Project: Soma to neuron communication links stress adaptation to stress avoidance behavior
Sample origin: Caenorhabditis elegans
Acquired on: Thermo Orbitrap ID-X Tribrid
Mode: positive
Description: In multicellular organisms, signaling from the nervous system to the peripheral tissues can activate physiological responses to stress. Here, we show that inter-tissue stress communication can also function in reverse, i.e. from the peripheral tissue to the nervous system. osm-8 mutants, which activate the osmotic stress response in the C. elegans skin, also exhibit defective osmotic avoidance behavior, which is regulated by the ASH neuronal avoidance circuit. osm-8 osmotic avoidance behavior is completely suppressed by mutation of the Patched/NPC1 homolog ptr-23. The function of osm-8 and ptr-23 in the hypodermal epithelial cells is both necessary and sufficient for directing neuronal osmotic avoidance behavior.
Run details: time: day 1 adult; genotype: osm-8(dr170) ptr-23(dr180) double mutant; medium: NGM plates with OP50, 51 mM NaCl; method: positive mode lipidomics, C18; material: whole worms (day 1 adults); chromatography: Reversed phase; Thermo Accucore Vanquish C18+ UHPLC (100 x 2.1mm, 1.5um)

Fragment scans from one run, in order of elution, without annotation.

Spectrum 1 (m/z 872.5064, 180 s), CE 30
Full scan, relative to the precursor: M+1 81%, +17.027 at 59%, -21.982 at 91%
872.519 (3), 185.076 (3), 184.073 (100), 125.000 (2)

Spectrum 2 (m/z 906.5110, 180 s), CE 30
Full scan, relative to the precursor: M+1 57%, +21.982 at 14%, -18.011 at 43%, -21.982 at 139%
723.441 (5), 185.077 (3), 184.073 (100)

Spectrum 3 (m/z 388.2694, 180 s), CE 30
184.073 (47), 139.125 (26), 134.000 (27), 88.112 (100), 76.925 (26)

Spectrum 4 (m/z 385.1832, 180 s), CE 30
197.152 (92), 109.101 (100), 88.112 (93)

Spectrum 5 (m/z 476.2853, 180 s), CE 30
364.174 (100), 363.173 (48), 308.113 (65), 307.112 (32), 301.289 (10), 88.112 (13)

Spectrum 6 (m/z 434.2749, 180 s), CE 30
434.281 (79), 280.977 (67), 102.975 (67), 88.112 (100), 59.060 (74)

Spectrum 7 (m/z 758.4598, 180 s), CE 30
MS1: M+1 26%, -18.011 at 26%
200.129 (2), 184.073 (100), 86.096 (5)

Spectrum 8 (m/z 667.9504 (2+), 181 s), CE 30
1152.745 (5), 1151.729 (8), 869.551 (5), 868.552 (11), 667.951 (100), 618.409 (8), 617.906 (17), 517.858 (14), 517.357 (31), 476.819 (9), 476.317 (18), 467.316 (5), 385.269 (7), 375.768 (8), 325.722 (6), 302.193 (5), 285.182 (5), 284.185 (4), 202.107 (8), 184.169 (29), 184.073 (6), 166.159 (4)

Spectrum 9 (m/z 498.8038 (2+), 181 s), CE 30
742.452 (5), 700.414 (8), 699.409 (30), 498.803 (46), 486.288 (5), 485.287 (16), 392.245 (21), 391.743 (71), 298.202 (9), 291.697 (7), 291.194 (16), 285.184 (10), 284.684 (24), 284.186 (10), 217.126 (10), 216.150 (6), 216.123 (100), 202.108 (15), 184.133 (5), 184.075 (5), 159.065 (9), 123.117 (41)

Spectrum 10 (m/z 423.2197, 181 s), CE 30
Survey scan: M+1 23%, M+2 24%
252.656 (100), 194.781 (85), 164.389 (83), 134.560 (75), 129.255 (77), 112.129 (78), 101.540 (87), 56.011 (78)

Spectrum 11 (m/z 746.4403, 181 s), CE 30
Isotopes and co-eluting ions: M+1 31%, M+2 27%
746.434 (2), 184.073 (100), 86.097 (3)

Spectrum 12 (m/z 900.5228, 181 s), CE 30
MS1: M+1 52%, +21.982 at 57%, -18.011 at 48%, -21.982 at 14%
185.077 (3), 184.073 (100), 104.107 (2)

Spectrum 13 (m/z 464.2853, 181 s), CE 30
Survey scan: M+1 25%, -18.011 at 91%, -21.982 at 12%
377.259 (100), 155.816 (81), 97.065 (77), 86.097 (86)

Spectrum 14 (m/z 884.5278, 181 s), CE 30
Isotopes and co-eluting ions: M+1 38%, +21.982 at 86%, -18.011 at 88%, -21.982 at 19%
884.520 (4), 185.077 (2), 184.073 (100)

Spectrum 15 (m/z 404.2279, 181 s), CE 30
284.267 (100), 224.152 (26), 198.913 (32), 197.855 (29), 190.215 (28), 97.065 (34), 88.112 (46)

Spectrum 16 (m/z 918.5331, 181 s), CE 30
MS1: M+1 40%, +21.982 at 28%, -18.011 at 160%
918.533 (3), 184.073 (100), 125.000 (2)

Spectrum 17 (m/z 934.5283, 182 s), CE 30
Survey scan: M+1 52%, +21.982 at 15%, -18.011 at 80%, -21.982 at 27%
856.712 (2), 184.073 (100)

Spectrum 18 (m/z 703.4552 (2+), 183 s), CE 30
1108.716 (16), 1107.699 (22), 824.524 (12), 703.455 (100), 637.433 (13), 636.930 (18), 581.381 (13), 574.371 (15), 541.351 (17), 495.344 (12), 485.285 (14), 423.321 (15), 341.244 (24), 313.216 (20), 312.714 (48), 298.201 (33), 285.181 (13), 284.187 (15), 216.123 (53), 202.107 (31), 184.073 (52), 166.159 (21)

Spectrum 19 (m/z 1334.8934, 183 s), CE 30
1334.892 (100), 1234.793 (7), 1190.071 (2), 1033.701 (14), 951.630 (8), 868.538 (3), 750.525 (7), 686.510 (2), 668.442 (11), 650.431 (3), 467.348 (10), 417.286 (2), 385.269 (17), 367.261 (3), 302.196 (4), 285.180 (7), 202.108 (3), 184.169 (48), 184.072 (2), 166.901 (2), 166.159 (8)

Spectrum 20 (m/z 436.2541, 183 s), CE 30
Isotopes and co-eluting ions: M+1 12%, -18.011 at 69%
209.187 (78), 187.197 (76), 104.732 (85), 80.808 (77), 61.581 (100), 58.512 (79), 53.961 (76)

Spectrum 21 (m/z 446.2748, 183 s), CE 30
407.287 (27), 334.728 (100), 285.183 (76), 284.186 (35), 234.178 (63), 202.107 (63), 184.169 (46), 184.133 (56), 143.094 (45), 123.117 (82), 102.092 (30), 88.112 (67), 81.070 (39), 79.073 (27)

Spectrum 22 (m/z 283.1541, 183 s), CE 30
283.152 (100), 182.056 (83), 63.067 (88), 55.901 (78)

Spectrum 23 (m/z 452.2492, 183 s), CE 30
406.186 (53), 388.083 (56), 279.188 (54), 239.149 (59), 133.085 (69), 109.101 (71), 89.060 (100)

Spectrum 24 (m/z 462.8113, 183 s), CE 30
334.728 (100), 280.174 (57), 202.905 (51), 102.128 (57), 97.064 (61), 88.111 (95), 59.060 (70)

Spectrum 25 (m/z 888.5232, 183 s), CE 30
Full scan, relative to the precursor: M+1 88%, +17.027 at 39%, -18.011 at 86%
705.431 (3), 185.076 (3), 184.073 (100)

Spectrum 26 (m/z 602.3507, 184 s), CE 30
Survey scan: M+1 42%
557.292 (3), 421.206 (3), 271.136 (4), 253.127 (2), 133.065 (7), 129.055 (4), 120.089 (2), 119.085 (100), 111.044 (3), 69.033 (2)

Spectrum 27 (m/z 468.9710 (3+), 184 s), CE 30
1049.457 (14), 699.413 (23), 554.354 (18), 542.350 (16), 541.350 (37), 485.286 (38), 468.973 (100), 397.932 (20), 397.598 (43), 392.246 (18), 391.746 (25), 330.566 (17), 325.724 (14), 313.216 (35), 312.715 (85), 285.183 (17), 284.684 (37), 284.184 (16), 283.175 (34), 216.122 (71), 202.107 (74), 171.126 (24)

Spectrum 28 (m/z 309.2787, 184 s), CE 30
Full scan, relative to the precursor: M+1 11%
309.280 (56), 221.189 (47), 197.190 (100), 149.132 (65), 137.133 (54), 123.116 (61), 121.101 (53), 119.086 (44), 109.101 (66), 99.082 (42), 95.085 (74)

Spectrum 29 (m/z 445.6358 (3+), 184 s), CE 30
716.229 (13), 628.424 (12), 586.386 (13), 585.372 (55), 528.333 (14), 527.400 (13), 485.284 (14), 453.311 (12), 445.635 (94), 412.941 (20), 412.275 (33), 335.729 (14), 335.232 (26), 334.728 (100), 284.683 (49), 281.641 (14), 264.669 (15), 234.180 (16), 202.108 (20), 184.170 (19), 184.134 (28), 145.326 (14)

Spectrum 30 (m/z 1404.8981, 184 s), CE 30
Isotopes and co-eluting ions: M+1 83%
1404.899 (100), 1272.859 (10), 1147.738 (6), 990.711 (6), 989.684 (14), 864.573 (10), 706.499 (19), 581.380 (18), 499.304 (6), 423.322 (18), 367.259 (4), 341.244 (13), 298.202 (26), 285.182 (9), 223.113 (4), 216.123 (12), 212.843 (4), 184.073 (6), 166.159 (42)

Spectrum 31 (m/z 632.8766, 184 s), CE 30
334.727 (3), 216.123 (3), 202.107 (4), 185.076 (5), 184.073 (100), 123.117 (2), 102.091 (3), 86.096 (2)

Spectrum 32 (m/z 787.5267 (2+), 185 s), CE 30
1152.732 (9), 1151.727 (12), 868.549 (13), 787.528 (91), 658.943 (8), 636.931 (12), 618.409 (9), 617.903 (14), 517.858 (8), 517.354 (9), 485.287 (8), 476.819 (8), 476.314 (9), 423.321 (13), 385.267 (8), 375.765 (11), 341.243 (20), 285.180 (9), 202.107 (13), 184.169 (24), 184.073 (100), 166.159 (9)

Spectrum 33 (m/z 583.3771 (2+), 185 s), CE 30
869.555 (10), 868.552 (21), 585.374 (8), 583.377 (100), 567.364 (7), 533.835 (8), 533.333 (14), 485.285 (9), 476.819 (11), 476.317 (23), 433.284 (9), 432.782 (24), 375.767 (17), 334.728 (13), 325.722 (10), 285.182 (9), 284.683 (9), 284.186 (7), 216.123 (69), 202.107 (15), 184.169 (23), 123.117 (22)

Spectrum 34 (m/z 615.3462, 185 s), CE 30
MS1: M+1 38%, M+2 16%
272.854 (31), 261.992 (26), 184.073 (32), 177.112 (40), 133.086 (100), 89.060 (96)

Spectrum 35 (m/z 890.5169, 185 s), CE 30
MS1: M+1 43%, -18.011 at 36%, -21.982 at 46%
890.514 (2), 844.477 (2), 707.445 (2), 185.076 (3), 184.073 (100), 125.000 (3)

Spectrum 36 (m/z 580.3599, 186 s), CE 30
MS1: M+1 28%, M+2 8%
184.073 (100), 87.920 (2), 74.087 (2)

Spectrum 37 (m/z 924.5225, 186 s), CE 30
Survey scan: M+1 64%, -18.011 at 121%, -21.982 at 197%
741.457 (2), 185.075 (4), 184.073 (100), 125.000 (3), 104.107 (2)

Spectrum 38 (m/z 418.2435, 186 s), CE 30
247.982 (64), 197.108 (60), 146.077 (57), 141.837 (54), 99.045 (100), 97.064 (79), 88.112 (86)

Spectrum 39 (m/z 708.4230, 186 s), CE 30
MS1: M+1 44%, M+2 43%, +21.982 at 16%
184.073 (100), 86.096 (4)

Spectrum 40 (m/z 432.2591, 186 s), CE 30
119.086 (59), 99.044 (35), 88.112 (100), 74.911 (32)

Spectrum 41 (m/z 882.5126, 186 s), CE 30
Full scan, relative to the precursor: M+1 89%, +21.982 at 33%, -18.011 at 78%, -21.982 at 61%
882.517 (4), 823.430 (2), 232.273 (2), 185.076 (2), 184.073 (100), 120.985 (2), 102.092 (5)

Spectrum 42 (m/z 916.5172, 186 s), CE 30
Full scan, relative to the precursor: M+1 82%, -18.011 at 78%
916.524 (4), 733.467 (7), 185.077 (3), 184.073 (100), 104.106 (3)

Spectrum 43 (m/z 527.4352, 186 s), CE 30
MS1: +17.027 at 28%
470.687 (32), 382.255 (32), 282.948 (27), 271.709 (24), 184.074 (62), 177.112 (33), 133.086 (80), 89.060 (100)

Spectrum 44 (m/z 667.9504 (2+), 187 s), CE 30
1152.726 (4), 1151.725 (7), 868.551 (9), 768.462 (4), 667.951 (100), 618.404 (9), 617.906 (23), 517.860 (16), 517.355 (26), 476.820 (8), 476.318 (17), 426.272 (4), 385.271 (5), 376.268 (4), 375.767 (12), 334.727 (5), 325.723 (6), 302.197 (5), 285.180 (6), 202.107 (8), 184.169 (26), 184.074 (6)

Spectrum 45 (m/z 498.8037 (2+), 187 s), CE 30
742.447 (7), 700.404 (10), 699.406 (28), 498.804 (41), 485.286 (17), 392.245 (24), 391.743 (51), 298.202 (8), 291.695 (7), 291.194 (13), 285.185 (11), 284.683 (27), 284.186 (12), 217.127 (10), 216.123 (100), 202.107 (23), 184.134 (9), 184.073 (11), 176.093 (6), 159.065 (10), 123.117 (38), 104.107 (9)

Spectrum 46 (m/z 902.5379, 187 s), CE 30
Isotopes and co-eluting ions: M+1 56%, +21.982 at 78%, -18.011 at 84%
185.076 (3), 184.073 (100)

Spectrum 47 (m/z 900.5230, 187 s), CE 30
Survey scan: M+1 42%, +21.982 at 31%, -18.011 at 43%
900.535 (3), 717.461 (2), 185.076 (2), 184.073 (100)

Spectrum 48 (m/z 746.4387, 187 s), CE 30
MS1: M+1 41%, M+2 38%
746.442 (3), 185.077 (2), 184.073 (100), 102.091 (3), 86.097 (3)

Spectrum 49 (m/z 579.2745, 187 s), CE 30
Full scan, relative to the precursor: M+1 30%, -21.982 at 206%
579.274 (100), 184.073 (20), 165.326 (6), 72.062 (5)

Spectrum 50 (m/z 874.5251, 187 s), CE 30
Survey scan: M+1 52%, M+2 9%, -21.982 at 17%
874.519 (4), 185.076 (4), 184.073 (100), 124.999 (3)

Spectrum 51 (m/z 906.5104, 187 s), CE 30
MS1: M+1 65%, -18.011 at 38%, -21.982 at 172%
723.446 (3), 185.077 (4), 184.073 (100)

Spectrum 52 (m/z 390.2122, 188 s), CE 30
285.187 (48), 278.239 (40), 220.760 (44), 202.107 (100), 184.135 (48), 149.023 (57), 143.094 (60), 123.117 (85), 81.070 (42), 74.096 (38), 59.060 (43)

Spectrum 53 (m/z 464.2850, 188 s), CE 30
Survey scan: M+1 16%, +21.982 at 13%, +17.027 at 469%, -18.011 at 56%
443.198 (81), 184.073 (67), 101.060 (77), 97.065 (75), 88.112 (100), 57.061 (67)

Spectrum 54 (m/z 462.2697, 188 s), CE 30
414.171 (63), 206.239 (53), 102.127 (100), 99.044 (80), 97.065 (78), 88.112 (98), 65.993 (56), 61.967 (55)

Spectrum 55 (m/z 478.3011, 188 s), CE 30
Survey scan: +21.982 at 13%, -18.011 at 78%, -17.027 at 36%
328.964 (54), 227.246 (55), 170.932 (52), 123.081 (64), 88.112 (100)

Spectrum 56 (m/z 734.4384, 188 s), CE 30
734.437 (4), 216.124 (3), 185.077 (4), 184.073 (100), 86.096 (3)

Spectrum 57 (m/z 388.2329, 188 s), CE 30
184.073 (100), 165.659 (25), 163.743 (22), 143.095 (32), 100.683 (21), 88.112 (59)

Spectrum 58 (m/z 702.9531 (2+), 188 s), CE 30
1108.706 (9), 1107.702 (17), 824.528 (13), 702.953 (96), 637.435 (10), 636.934 (14), 595.891 (8), 581.378 (8), 574.370 (10), 541.349 (12), 495.344 (14), 454.305 (9), 423.323 (14), 341.243 (14), 313.217 (10), 312.714 (32), 298.202 (23), 284.186 (9), 216.123 (36), 202.107 (24), 184.073 (100), 166.159 (13)

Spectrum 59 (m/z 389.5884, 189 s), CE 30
334.727 (29), 285.184 (26), 216.124 (64), 202.108 (55), 184.134 (34), 169.084 (27), 143.094 (95), 123.117 (100), 95.086 (30), 88.112 (30), 79.987 (26), 59.060 (46)

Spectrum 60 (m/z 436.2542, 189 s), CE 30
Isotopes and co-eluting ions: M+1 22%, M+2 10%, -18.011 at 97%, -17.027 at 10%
208.234 (62), 159.130 (63), 99.044 (100), 97.065 (94), 68.923 (71)

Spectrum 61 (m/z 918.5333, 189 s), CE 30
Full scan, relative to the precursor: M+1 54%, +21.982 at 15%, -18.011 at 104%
918.541 (2), 185.076 (3), 184.073 (100), 125.000 (3), 104.107 (2)

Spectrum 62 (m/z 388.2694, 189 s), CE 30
342.739 (26), 227.600 (23), 184.073 (84), 161.424 (22), 156.781 (21), 88.112 (100), 85.368 (27), 62.322 (22), 54.601 (25), 53.092 (22)

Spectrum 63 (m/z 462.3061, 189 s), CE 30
102.128 (76), 101.059 (61), 97.065 (70), 88.112 (100)
